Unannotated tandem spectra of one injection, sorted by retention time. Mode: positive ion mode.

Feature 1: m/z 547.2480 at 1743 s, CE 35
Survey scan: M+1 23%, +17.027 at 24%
mz_values <- c(220.0983, 296.1859, 367.3293, 381.8571, 385.3641, 391.1787, 397.2202, 406.7994, 415.1253, 482.5640, 485.0640, 501.2142, 511.1555, 527.0567, 528.5844, 529.3269, 530.2401, 537.9597)
intensity_values <- c(351, 144, 56, 999, 61, 46, 43, 56, 318, 47, 93, 143, 52, 66, 148, 206, 66, 102)

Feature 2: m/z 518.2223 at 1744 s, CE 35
mz_values <- c(166.0437, 173.0255, 191.0974, 235.1798, 253.1259, 275.1444, 281.0887, 299.0479, 317.1268, 335.1376, 468.4604, 473.0711, 500.2662, 501.2816, 506.0897)
intensity_values <- c(999, 25, 12, 15, 17, 15, 40, 98, 55, 71, 12, 13, 60, 32, 12)

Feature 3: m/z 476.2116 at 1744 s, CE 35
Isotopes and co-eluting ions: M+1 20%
mz_values <- c(149.1019, 166.0638, 296.9846, 311.2026, 329.0403, 337.1906, 339.3448, 357.1193, 458.2964)
intensity_values <- c(45, 999, 11, 30, 102, 14, 22, 33, 83)

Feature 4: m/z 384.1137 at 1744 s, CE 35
mz_values <- c(252.0633)
intensity_values <- c(999)

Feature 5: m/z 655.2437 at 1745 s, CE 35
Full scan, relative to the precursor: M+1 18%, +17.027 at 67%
mz_values <- c(310.2247, 327.9275, 431.1770, 464.3223, 465.3474, 475.3093, 479.2883, 489.1800, 492.8442, 523.3572, 557.2310, 573.2591, 601.6784, 602.5529, 609.0322, 618.7344, 636.6373, 637.4294)
intensity_values <- c(255, 425, 227, 285, 290, 339, 340, 245, 550, 247, 333, 318, 454, 252, 417, 451, 824, 999)

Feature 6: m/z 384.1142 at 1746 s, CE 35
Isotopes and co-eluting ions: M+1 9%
mz_values <- c(252.0536)
intensity_values <- c(999)

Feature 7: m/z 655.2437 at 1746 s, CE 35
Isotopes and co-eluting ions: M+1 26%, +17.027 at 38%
mz_values <- c(271.2496, 365.1092, 403.0526, 431.2556, 475.1685, 476.1641, 478.0228, 492.1026, 493.3683, 507.1974, 521.4988, 562.4019, 568.1212, 580.2778, 609.1257, 611.2046, 636.1683, 637.1583)
intensity_values <- c(224, 187, 241, 183, 344, 355, 208, 328, 190, 159, 191, 310, 160, 256, 240, 302, 999, 345)

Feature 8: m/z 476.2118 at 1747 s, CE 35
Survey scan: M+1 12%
mz_values <- c(148.8828, 166.0377, 261.1391, 280.1628, 294.2354, 296.2707, 297.0859, 310.2595, 311.1730, 319.1736, 325.1411, 329.2621, 339.1589, 343.2483, 344.3398, 347.2389, 357.1899, 458.3310)
intensity_values <- c(41, 999, 12, 10, 11, 34, 24, 19, 33, 10, 19, 107, 14, 24, 17, 13, 27, 63)

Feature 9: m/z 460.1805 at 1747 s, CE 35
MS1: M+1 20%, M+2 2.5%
mz_values <- c(166.0209)
intensity_values <- c(999)

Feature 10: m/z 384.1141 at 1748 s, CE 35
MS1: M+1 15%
mz_values <- c(252.0826)
intensity_values <- c(999)

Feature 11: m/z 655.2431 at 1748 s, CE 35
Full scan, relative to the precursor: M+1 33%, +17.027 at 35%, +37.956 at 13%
mz_values <- c(241.0473, 358.7258, 361.1613, 384.1081, 426.2370, 438.7881, 474.1619, 475.1598, 492.2506, 496.7348, 505.0370, 564.4974, 588.5123, 607.1987, 610.7049, 612.2358, 636.5167, 637.2979)
intensity_values <- c(653, 216, 540, 185, 337, 198, 754, 195, 177, 513, 387, 516, 249, 322, 424, 268, 999, 945)

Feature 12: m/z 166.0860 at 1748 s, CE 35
mz_values <- c(119.9857, 148.9871)
intensity_values <- c(999, 44)

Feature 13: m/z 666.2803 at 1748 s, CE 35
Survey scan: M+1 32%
mz_values <- c(352.2723, 425.2712, 426.5006, 450.3316, 467.4175, 468.2196, 482.7289, 504.4081, 511.9584, 519.4119, 539.8834, 540.6349, 580.0607, 581.5685, 593.1796, 622.6837, 647.7258, 648.4808)
intensity_values <- c(202, 348, 202, 258, 725, 812, 347, 999, 997, 889, 213, 331, 604, 272, 489, 324, 457, 698)

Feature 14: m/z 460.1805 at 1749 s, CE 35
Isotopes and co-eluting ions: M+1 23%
mz_values <- c(166.0178)
intensity_values <- c(999)

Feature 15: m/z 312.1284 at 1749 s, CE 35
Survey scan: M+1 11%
mz_values <- c(104.8870, 127.0228, 230.9571, 249.0622, 259.1017, 266.1034, 276.8781)
intensity_values <- c(29, 22, 252, 77, 50, 20, 999)

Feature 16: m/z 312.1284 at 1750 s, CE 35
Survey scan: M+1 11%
mz_values <- c(104.9374, 127.0854, 127.9957, 231.1107, 232.0515, 248.9555, 249.9993, 260.1347, 267.0530, 277.8331, 295.1213)
intensity_values <- c(28, 11, 13, 60, 182, 32, 87, 40, 17, 999, 19)

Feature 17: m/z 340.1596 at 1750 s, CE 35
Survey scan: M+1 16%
mz_values <- c(208.2403, 277.1633, 285.1754, 303.2020, 304.2922, 321.2101, 322.2184, 323.1139)
intensity_values <- c(15, 21, 11, 86, 29, 999, 289, 28)

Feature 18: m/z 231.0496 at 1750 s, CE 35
mz_values <- c(69.0023, 80.9591, 84.8953, 86.8795, 97.0735, 98.9953, 104.9950, 108.9998, 126.9350, 145.0222, 170.9418, 187.0086, 188.9000, 189.9212, 203.2271, 212.9737)
intensity_values <- c(82, 102, 134, 11, 35, 77, 45, 148, 999, 30, 91, 21, 10, 17, 11, 168)

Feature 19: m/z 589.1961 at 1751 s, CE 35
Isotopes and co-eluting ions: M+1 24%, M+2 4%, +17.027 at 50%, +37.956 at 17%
mz_values <- c(216.9487, 229.0340, 276.8997, 314.9267, 346.3121, 361.2155, 413.1894, 427.4077, 459.1528, 460.2014, 488.3823, 542.8427, 545.3466, 559.1053, 566.5373, 571.1905, 580.4263, 582.5010)
intensity_values <- c(100, 77, 52, 92, 68, 66, 999, 44, 51, 75, 44, 48, 129, 57, 96, 126, 80, 49)

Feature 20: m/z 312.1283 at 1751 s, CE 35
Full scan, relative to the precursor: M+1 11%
mz_values <- c(104.9146, 127.0316, 231.0326, 249.1031, 258.9856, 266.0966, 276.8923)
intensity_values <- c(26, 17, 218, 73, 57, 14, 999)

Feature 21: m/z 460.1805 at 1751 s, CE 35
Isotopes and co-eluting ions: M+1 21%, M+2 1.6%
mz_values <- c(166.0369)
intensity_values <- c(999)

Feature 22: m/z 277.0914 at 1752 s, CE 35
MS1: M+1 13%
mz_values <- c(127.0384, 148.1207, 155.0587, 173.1220, 175.0118, 187.1370, 188.9951, 196.1551, 198.9308, 203.1315, 217.0018, 229.2354, 230.9181, 233.0913, 235.1823, 241.1904, 254.0143, 259.0812)
intensity_values <- c(306, 20, 45, 17, 44, 22, 39, 17, 33, 31, 45, 65, 999, 24, 567, 20, 28, 437)

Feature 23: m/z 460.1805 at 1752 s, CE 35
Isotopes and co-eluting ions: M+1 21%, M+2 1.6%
mz_values <- c(165.9775, 167.0618, 213.0705, 219.0958, 291.1406, 313.3847, 314.0809, 339.0833, 357.1619, 415.0448, 417.2675, 438.1537, 442.3892, 443.1830)
intensity_values <- c(999, 117, 11, 14, 42, 15, 310, 13, 15, 11, 17, 51, 18, 91)

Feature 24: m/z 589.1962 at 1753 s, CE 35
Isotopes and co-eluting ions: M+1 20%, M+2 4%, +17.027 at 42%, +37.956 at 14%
mz_values <- c(201.0851, 229.2810, 290.9524, 312.0140, 343.3152, 361.2880, 413.1560, 435.2285, 443.2761, 456.7574, 479.0948, 490.1030, 501.1404, 523.9540, 545.0988, 545.7563, 553.5421, 571.4730)
intensity_values <- c(88, 121, 86, 93, 165, 82, 999, 211, 99, 253, 84, 121, 115, 133, 137, 80, 104, 180)

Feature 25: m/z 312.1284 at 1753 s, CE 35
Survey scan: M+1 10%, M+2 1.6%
mz_values <- c(104.9882, 127.0578, 230.9082, 248.2515, 249.0038, 259.0675, 266.0144, 276.9003)
intensity_values <- c(31, 19, 244, 16, 81, 61, 13, 999)

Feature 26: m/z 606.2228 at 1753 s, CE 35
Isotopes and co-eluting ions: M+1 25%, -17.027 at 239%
mz_values <- c(208.8872, 302.1111, 355.1002, 395.1639, 396.3810, 410.1537, 417.6525, 443.3167, 475.2484, 477.3127, 483.7187, 511.9183, 526.4996, 542.3878, 557.3896, 562.2162, 587.3593, 588.3487)
intensity_values <- c(155, 198, 230, 242, 157, 212, 292, 999, 173, 173, 166, 551, 614, 167, 220, 213, 240, 575)

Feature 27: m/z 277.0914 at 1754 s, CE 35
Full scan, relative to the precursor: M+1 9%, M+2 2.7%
mz_values <- c(126.9717, 148.1339, 170.9697, 187.0322, 196.0877, 209.1700, 216.9164, 219.1639, 229.1332, 231.0825, 234.2592, 235.2497, 240.8970, 241.9140, 246.1284, 258.1960, 259.1406, 267.9818)
intensity_values <- c(202, 32, 52, 53, 88, 43, 127, 61, 52, 999, 55, 770, 70, 35, 65, 95, 507, 86)

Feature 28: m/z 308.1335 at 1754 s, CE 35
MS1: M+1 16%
mz_values <- c(99.9651, 110.0017, 128.0757, 129.9595, 146.0172, 161.9661, 179.0202, 290.1127)
intensity_values <- c(56, 43, 81, 14, 999, 10, 29, 16)

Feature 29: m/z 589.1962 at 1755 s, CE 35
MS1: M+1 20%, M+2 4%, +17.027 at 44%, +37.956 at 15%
mz_values <- c(251.1445, 277.0658, 315.0405, 346.2130, 361.1995, 413.0389, 441.9204, 457.4003, 521.3930, 525.0031, 536.4001, 537.4435, 543.7347, 544.3824, 552.6823, 570.5160, 571.3859, 579.3669)
intensity_values <- c(79, 125, 99, 185, 102, 999, 179, 147, 128, 122, 76, 110, 71, 72, 81, 182, 237, 139)

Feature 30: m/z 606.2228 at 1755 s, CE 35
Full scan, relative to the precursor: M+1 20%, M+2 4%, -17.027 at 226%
mz_values <- c(360.1662, 395.3197, 397.3167, 426.4615, 429.3030, 434.3126, 443.2433, 475.3953, 477.0300, 478.0066, 482.0112, 510.1493, 530.3957, 562.3282, 567.5937, 573.4397, 587.5599, 588.4123)
intensity_values <- c(445, 797, 407, 642, 588, 843, 971, 417, 381, 390, 459, 456, 546, 516, 627, 643, 999, 748)

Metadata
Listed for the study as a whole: Petroselinum crispum, blank sample
Instrument: LTQ-FT (Thermo Fisher Scientific)
This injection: treatment: cultivation shelf grown; tissue: shoot; cultivar: Paramount; organism: Petroselinum crispum
Title: LC-MS analysis of parsley
